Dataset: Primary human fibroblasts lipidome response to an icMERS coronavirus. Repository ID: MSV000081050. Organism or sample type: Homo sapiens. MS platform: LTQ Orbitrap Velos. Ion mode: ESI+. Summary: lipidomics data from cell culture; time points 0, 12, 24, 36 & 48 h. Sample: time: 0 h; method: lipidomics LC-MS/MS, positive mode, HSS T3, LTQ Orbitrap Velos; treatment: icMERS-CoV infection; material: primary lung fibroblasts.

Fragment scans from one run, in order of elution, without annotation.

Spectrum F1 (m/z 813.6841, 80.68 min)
++++ (50-100%):
183.960
+++ (15-50%):
795.698
++ (4-15%):
728.984, 753.507, 754.721
+ (0-4%):
689.813, 796.589

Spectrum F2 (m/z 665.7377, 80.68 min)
++++ (50-100%):
665.736
+++ (15-50%):
352.394
++ (4-15%):
353.398, 646.723, 647.727
+ (0-4%):
338.376, 356.389

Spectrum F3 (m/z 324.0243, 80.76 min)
++++ (50-100%):
263.986, 265.043, 306.327
+++ (15-50%):
179.040, 305.311, 307.226
++ (4-15%):
180.080, 210.245, 239.176, 263.211, 266.158, 267.225, 278.337, 296.221

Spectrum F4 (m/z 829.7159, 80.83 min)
++++ (50-100%):
184.014
+++ (15-50%):
811.937
++ (4-15%):
745.064, 769.641, 770.634, 771.719, 787.268, 812.747
+ (0-4%):
573.664

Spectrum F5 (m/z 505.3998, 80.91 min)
++++ (50-100%):
487.479
+++ (15-50%):
417.421, 421.081, 447.481, 488.468, 496.702
++ (4-15%):
349.295, 377.333, 392.785, 419.903, 429.506, 445.281, 461.281, 463.567

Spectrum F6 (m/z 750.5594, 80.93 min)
++++ (50-100%):
184.130, 626.736, 732.709
+++ (15-50%):
364.362, 390.364, 392.348
++ (4-15%):
185.148, 361.385, 609.738, 662.696, 663.813, 665.543, 690.686, 733.740

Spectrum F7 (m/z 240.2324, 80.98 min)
++++ (50-100%):
181.038, 181.978
+++ (15-50%):
180.103, 222.167, 223.164
++ (4-15%):
86.120, 154.178, 155.115, 168.168, 196.091, 197.026, 198.043, 199.023, 212.134

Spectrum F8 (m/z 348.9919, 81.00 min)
++++ (50-100%):
331.315
+++ (15-50%):
195.129, 289.198, 291.173, 305.267, 332.149, 340.328
++ (4-15%):
210.084, 261.053, 263.193, 271.316, 303.281, 307.334, 313.251

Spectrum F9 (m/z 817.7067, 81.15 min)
++++ (50-100%):
183.945
+++ (15-50%):
184.936, 799.763
++ (4-15%):
186.070
+ (0-4%):
758.622

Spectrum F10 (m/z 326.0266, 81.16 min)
++++ (50-100%):
266.990
+++ (15-50%):
224.979, 266.006
++ (4-15%):
223.978
+ (0-4%):
222.994

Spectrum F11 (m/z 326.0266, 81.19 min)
++++ (50-100%):
266.012
+++ (15-50%):
266.991, 308.314
++ (4-15%):
268.070, 283.352, 307.353, 309.262
+ (0-4%):
182.171, 224.168, 239.123, 251.293, 252.280

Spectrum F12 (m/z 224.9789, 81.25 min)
++++ (50-100%):
179.095, 207.119
+++ (15-50%):
165.212, 183.002, 183.976
++ (4-15%):
137.060, 168.150, 189.096, 197.127, 208.037
+ (0-4%):
147.044

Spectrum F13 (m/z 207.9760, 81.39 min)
++++ (50-100%):
207.976
+ (0-4%):
136.911, 166.086, 190.158, 196.957

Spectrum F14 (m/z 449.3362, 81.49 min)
++++ (50-100%):
431.525
+++ (15-50%):
141.107, 142.128, 289.169, 290.219, 291.173, 309.205, 389.252, 391.264, 432.468, 433.330
++ (4-15%):
85.049, 308.301, 405.681

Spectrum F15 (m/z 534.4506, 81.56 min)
++++ (50-100%):
516.555, 517.415
+++ (15-50%):
449.181, 471.397, 474.204, 475.280, 476.434, 528.792
++ (4-15%):
178.078, 436.507, 452.789, 499.464, 518.154, 525.699

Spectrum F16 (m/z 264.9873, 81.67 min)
++++ (50-100%):
222.977, 223.978, 264.987
+++ (15-50%):
224.979
++ (4-15%):
221.993
+ (0-4%):
247.972

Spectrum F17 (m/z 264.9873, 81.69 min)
++++ (50-100%):
247.191
+++ (15-50%):
132.116, 133.078
++ (4-15%):
137.168, 148.808, 177.103, 181.116, 205.229, 207.145, 209.177, 221.225, 248.084
+ (0-4%):
167.090, 189.128

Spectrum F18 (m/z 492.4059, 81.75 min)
++++ (50-100%):
432.287, 447.491, 474.531
+++ (15-50%):
404.438, 433.333, 434.228, 475.467, 483.658
++ (4-15%):
390.409, 407.225, 429.403, 462.430, 473.793, 476.448

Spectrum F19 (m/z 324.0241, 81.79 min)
++++ (50-100%):
264.987
+++ (15-50%):
222.977, 264.003

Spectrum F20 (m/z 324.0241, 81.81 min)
++++ (50-100%):
263.968, 264.975, 306.236
+++ (15-50%):
266.130, 305.289, 307.220
++ (4-15%):
164.095, 180.041, 241.040, 263.144, 280.201, 281.162, 282.096, 296.290

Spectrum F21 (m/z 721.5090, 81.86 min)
++++ (50-100%):
184.104, 661.600, 703.117, 703.851
+++ (15-50%):
341.381, 395.360, 595.462, 597.730, 598.903, 647.619, 662.748, 691.558, 699.256, 705.461

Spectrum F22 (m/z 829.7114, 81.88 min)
++++ (50-100%):
183.987
+++ (15-50%):
811.795
++ (4-15%):
573.591, 769.805
+ (0-4%):
688.841, 770.780, 771.796, 812.647

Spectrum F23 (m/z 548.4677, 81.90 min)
++++ (50-100%):
475.488, 530.535, 531.451
+++ (15-50%):
305.185, 489.422, 490.413, 539.777
++ (4-15%):
337.323, 419.490, 463.209, 488.362, 513.389, 529.692, 532.217

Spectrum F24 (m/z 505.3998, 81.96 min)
++++ (50-100%):
487.517
+++ (15-50%):
445.267, 447.296, 470.210, 488.447, 497.211
++ (4-15%):
193.212, 281.107, 307.339, 377.304, 417.173, 421.519, 446.190, 461.301

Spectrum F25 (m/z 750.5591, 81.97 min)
++++ (50-100%):
184.073
+++ (15-50%):
185.077
++ (4-15%):
186.078, 387.289, 626.579, 683.604
+ (0-4%):
264.073, 432.031, 656.608, 743.289

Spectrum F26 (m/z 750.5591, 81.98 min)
++++ (50-100%):
184.051, 626.780
+++ (15-50%):
185.101, 364.298, 390.281, 392.231, 609.676, 690.453, 692.436, 732.620
++ (4-15%):
361.303, 665.580, 714.024, 733.757

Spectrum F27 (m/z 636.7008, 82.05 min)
++++ (50-100%):
618.781, 619.825
++ (4-15%):
578.612, 628.251
+ (0-4%):
353.317

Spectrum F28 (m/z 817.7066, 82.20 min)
++++ (50-100%):
184.022
+++ (15-50%):
185.001, 799.760
++ (4-15%):
185.985, 757.754, 758.734, 800.855

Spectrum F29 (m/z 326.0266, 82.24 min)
++++ (50-100%):
266.013
+++ (15-50%):
266.974, 308.328
++ (4-15%):
183.065, 265.032, 268.199, 281.322, 284.057, 307.296, 309.311
+ (0-4%):
165.071, 279.305, 297.266, 298.340

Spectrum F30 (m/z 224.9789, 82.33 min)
++++ (50-100%):
179.054, 207.108
+++ (15-50%):
165.014, 182.945, 183.921, 197.021
++ (4-15%):
115.087, 141.027, 151.169, 163.018, 167.045, 189.133, 206.104, 208.980

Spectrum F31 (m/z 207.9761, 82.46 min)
++++ (50-100%):
207.976
+ (0-4%):
145.051, 148.113, 159.101, 166.087, 170.038, 180.065, 190.121, 198.009

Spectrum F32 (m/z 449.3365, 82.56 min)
++++ (50-100%):
431.427
+++ (15-50%):
141.123, 142.113, 290.204, 291.159, 309.343, 389.227, 391.275, 432.339
++ (4-15%):
85.096, 143.086, 179.034, 289.172, 390.228

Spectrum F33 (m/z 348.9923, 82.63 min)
++++ (50-100%):
288.984
+++ (15-50%):
179.843

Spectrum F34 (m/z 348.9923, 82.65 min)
++++ (50-100%):
331.371
+++ (15-50%):
219.276
++ (4-15%):
195.151, 233.192, 249.315, 289.220, 291.191, 303.246, 305.844, 313.333, 321.302, 330.331, 332.407, 333.351

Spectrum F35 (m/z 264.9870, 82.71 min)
++++ (50-100%):
222.977, 223.978, 264.987
+++ (15-50%):
224.979
++ (4-15%):
221.993
+ (0-4%):
207.003

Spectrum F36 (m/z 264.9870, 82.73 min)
++++ (50-100%):
132.140, 133.050, 247.223
+++ (15-50%):
206.771
++ (4-15%):
134.166, 147.019, 165.046, 181.147, 187.145, 191.210, 219.231, 220.945, 223.221, 248.238

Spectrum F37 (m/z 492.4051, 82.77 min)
++++ (50-100%):
447.403, 474.449, 475.366
+++ (15-50%):
270.326, 432.308, 434.290
++ (4-15%):
393.143, 407.289, 430.463, 433.188, 450.184, 463.463, 483.741, 484.509

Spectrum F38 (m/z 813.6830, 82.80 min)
++++ (50-100%):
184.009
+++ (15-50%):
795.839
++ (4-15%):
753.801, 754.675, 755.718
+ (0-4%):
728.354

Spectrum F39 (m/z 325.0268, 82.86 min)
++++ (50-100%):
265.036, 307.243
+++ (15-50%):
266.096, 267.050, 306.333
++ (4-15%):
181.124, 205.168, 209.185, 239.187, 251.173, 269.194, 279.250, 283.207, 289.359

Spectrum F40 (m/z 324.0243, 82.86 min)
++++ (50-100%):
264.987
+++ (15-50%):
222.977, 264.003

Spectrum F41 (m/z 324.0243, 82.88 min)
++++ (50-100%):
263.962, 265.012, 306.241
+++ (15-50%):
266.086, 305.319
++ (4-15%):
154.105, 169.207, 179.134, 179.996, 192.185, 236.156, 280.261, 282.211, 307.236

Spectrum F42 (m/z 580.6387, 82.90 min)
++++ (50-100%):
562.681, 563.696
+++ (15-50%):
296.322
++ (4-15%):
324.362, 520.453, 521.398, 522.591

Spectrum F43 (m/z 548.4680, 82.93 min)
++++ (50-100%):
475.539, 489.381, 530.467, 531.478
+++ (15-50%):
418.366, 474.577, 490.506, 491.478, 540.236
++ (4-15%):
305.212, 380.342, 471.305, 488.519, 526.878

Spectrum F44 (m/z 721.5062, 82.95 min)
++++ (50-100%):
184.022, 703.506
+++ (15-50%):
533.099, 597.600, 616.581, 661.599, 663.538, 677.143, 704.535
++ (4-15%):
489.518, 529.531, 589.488, 644.479, 660.878

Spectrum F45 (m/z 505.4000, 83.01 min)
++++ (50-100%):
487.509
+++ (15-50%):
444.854, 447.281, 461.241, 469.531, 488.446, 496.864
++ (4-15%):
251.002, 417.045, 419.942, 433.385, 455.711, 463.312, 497.515

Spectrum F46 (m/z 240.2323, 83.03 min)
++++ (50-100%):
181.022, 182.044
+++ (15-50%):
179.988, 198.213, 222.161, 223.102
++ (4-15%):
149.986, 155.178, 196.202, 197.193, 204.155, 205.202
+ (0-4%):
134.111, 166.097

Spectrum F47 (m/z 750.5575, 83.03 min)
++++ (50-100%):
184.073
+++ (15-50%):
185.077
++ (4-15%):
104.106, 186.077, 211.006, 323.056, 387.286, 626.580, 644.329
+ (0-4%):
146.106, 252.091, 308.991, 541.263, 600.454

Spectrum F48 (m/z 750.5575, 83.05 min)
++++ (50-100%):
390.347, 626.754
+++ (15-50%):
184.016, 364.311, 732.828
++ (4-15%):
185.104, 361.315, 387.335, 392.376, 591.623, 665.336, 690.383, 692.318, 709.345

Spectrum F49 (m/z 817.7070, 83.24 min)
++++ (50-100%):
183.999
+++ (15-50%):
185.018, 799.844
++ (4-15%):
185.967, 757.876
+ (0-4%):
800.677

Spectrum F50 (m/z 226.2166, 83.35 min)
++++ (50-100%):
166.180, 208.070
+++ (15-50%):
86.084, 100.108, 167.127, 184.092, 185.021, 209.111
++ (4-15%):
152.109, 169.147, 180.090, 181.038, 190.104, 198.041

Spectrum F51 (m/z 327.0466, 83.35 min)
++++ (50-100%):
223.995, 224.979, 266.984, 267.007
+++ (15-50%):
98.984, 249.974, 267.993
++ (4-15%):
153.070, 233.037, 266.006
+ (0-4%):
174.992, 183.022, 267.963

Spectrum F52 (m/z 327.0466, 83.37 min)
++++ (50-100%):
250.955, 266.944
+++ (15-50%):
309.336
++ (4-15%):
133.074, 174.920, 177.082, 182.996, 197.115, 253.205, 266.129, 267.870, 281.267, 285.211, 310.265

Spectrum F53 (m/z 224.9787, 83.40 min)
++++ (50-100%):
179.013, 207.215
+++ (15-50%):
165.191, 183.101, 184.080
++ (4-15%):
112.984, 123.110, 149.189, 155.035, 164.038, 166.201, 167.187, 180.117, 197.079

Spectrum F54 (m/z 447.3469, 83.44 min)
++++ (50-100%):
141.042, 289.091
+++ (15-50%):
85.044, 99.049, 307.181
++ (4-15%):
148.986, 429.373, 431.048

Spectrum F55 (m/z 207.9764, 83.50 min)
++++ (50-100%):
207.976
+ (0-4%):
90.036, 120.010, 132.863, 148.113, 159.865, 166.087, 166.159, 190.122

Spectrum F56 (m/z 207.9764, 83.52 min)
++++ (50-100%):
101.092, 121.017, 148.012, 150.116, 162.111, 180.053, 191.057
+++ (15-50%):
96.993, 116.049, 150.991, 189.192

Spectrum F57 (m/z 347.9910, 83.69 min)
++++ (50-100%):
331.322
+++ (15-50%):
288.958, 340.283
++ (4-15%):
123.030, 165.196, 193.199, 195.074, 235.241, 243.285, 261.119, 291.264, 305.336, 306.132, 332.135

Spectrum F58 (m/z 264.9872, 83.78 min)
++++ (50-100%):
222.977, 223.978, 264.987
+++ (15-50%):
224.979
++ (4-15%):
221.993

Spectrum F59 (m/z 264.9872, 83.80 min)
++++ (50-100%):
132.104, 133.146, 247.193
+++ (15-50%):
134.084, 223.160
++ (4-15%):
151.188, 177.188, 181.094, 183.172, 207.128, 219.222, 229.203, 246.222, 248.258

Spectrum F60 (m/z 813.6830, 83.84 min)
++++ (50-100%):
183.989
+++ (15-50%):
795.858
++ (4-15%):
753.824, 754.746, 755.622
